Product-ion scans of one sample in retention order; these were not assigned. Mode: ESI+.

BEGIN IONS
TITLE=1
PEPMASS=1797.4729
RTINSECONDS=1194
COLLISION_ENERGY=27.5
132.9895 430
134.0331 443
141.7616 397
218.9517 544
275.2718 579
303.3645 621
336.6882 809
508.5378 763
545.4966 692
731.4641 808
779.7377 999
940.5572 830
END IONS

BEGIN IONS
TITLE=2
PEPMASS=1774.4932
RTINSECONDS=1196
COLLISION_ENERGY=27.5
123.1168 127
135.1168 133
149.1325 182
313.2711 117
549.4892 548
573.4890 202
575.5052 346
576.5055 144
597.4877 180
599.5074 999
600.5105 239
601.5222 229
623.5073 139
1165.1000 109
END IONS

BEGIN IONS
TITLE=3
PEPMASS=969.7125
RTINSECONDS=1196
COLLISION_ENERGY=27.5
91.9524 244
95.0861 44
184.0728 49
186.9202 37
192.0070 28
197.8037 32
406.0123 30
421.0898 34
470.2240 33
599.5037 117
619.4662 41
621.4871 263
623.5026 43
901.7285 999
END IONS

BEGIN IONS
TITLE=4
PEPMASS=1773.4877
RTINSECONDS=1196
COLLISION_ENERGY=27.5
135.1171 159
263.2386 148
549.4896 585
573.4865 268
575.5038 798
597.4832 189
599.5039 999
621.4932 196
623.5062 238
755.9045 178
797.7247 150
953.3540 169
1145.6144 182
1768.6255 195
END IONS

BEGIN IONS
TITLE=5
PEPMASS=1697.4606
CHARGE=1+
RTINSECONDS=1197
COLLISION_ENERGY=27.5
135.1171 311
163.1076 338
165.1885 299
199.2592 362
210.1665 390
549.4915 810
564.9398 506
573.4955 942
575.5071 867
597.4903 999
599.5067 790
745.4176 502
906.1581 546
979.2113 549
END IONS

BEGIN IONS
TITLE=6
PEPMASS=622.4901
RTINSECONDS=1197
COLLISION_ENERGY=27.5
67.0545 368
81.0703 581
91.0546 474
91.9536 612
93.0704 508
95.0860 999
97.1013 436
109.1017 339
121.1018 463
258.7754 313
373.3278 368
452.6664 309
478.7359 359
622.4958 558
END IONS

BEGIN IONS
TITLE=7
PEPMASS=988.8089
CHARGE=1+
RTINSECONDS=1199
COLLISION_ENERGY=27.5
91.9511 999
101.9114 187
135.0037 260
151.1505 189
320.7828 195
903.7327 276
END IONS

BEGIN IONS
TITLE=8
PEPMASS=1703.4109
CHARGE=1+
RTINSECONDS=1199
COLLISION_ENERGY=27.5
131.9557 93
160.3422 103
177.0412 111
199.5488 111
229.9040 140
494.6439 154
597.4938 240
654.8210 174
849.6863 677
850.6959 234
875.7131 999
876.7166 517
END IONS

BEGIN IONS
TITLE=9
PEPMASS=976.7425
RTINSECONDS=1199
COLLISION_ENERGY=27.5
74.0605 316
74.0967 424
81.0700 164
82.0743 151
91.9540 512
119.0858 221
646.0007 204
976.7495 999
END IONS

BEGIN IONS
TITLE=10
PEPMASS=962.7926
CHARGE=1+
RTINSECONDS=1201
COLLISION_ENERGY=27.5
82.9034 102
91.9468 176
91.9531 999
470.3345 121
END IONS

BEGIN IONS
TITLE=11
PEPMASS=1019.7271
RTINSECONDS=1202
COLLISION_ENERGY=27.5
80.0710 51
91.9502 164
392.2395 67
399.9118 60
563.3786 70
587.9349 67
595.5257 77
601.5144 74
647.5004 96
669.4869 110
951.7424 999
END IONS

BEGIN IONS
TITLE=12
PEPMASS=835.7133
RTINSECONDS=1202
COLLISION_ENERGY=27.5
81.0702 594
91.9521 999
95.0861 799
95.1201 361
152.1547 296
261.2221 417
427.9450 385
END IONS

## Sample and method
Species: Mus musculus
MS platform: Thermo Q Exactive Orbitrap
Sample: medium: control diet; treatment: vehicle; material: blood plasma; chromatography: Reversed phase; Thermo Acclaim C30 (150 x 2.1mm,3um)
Data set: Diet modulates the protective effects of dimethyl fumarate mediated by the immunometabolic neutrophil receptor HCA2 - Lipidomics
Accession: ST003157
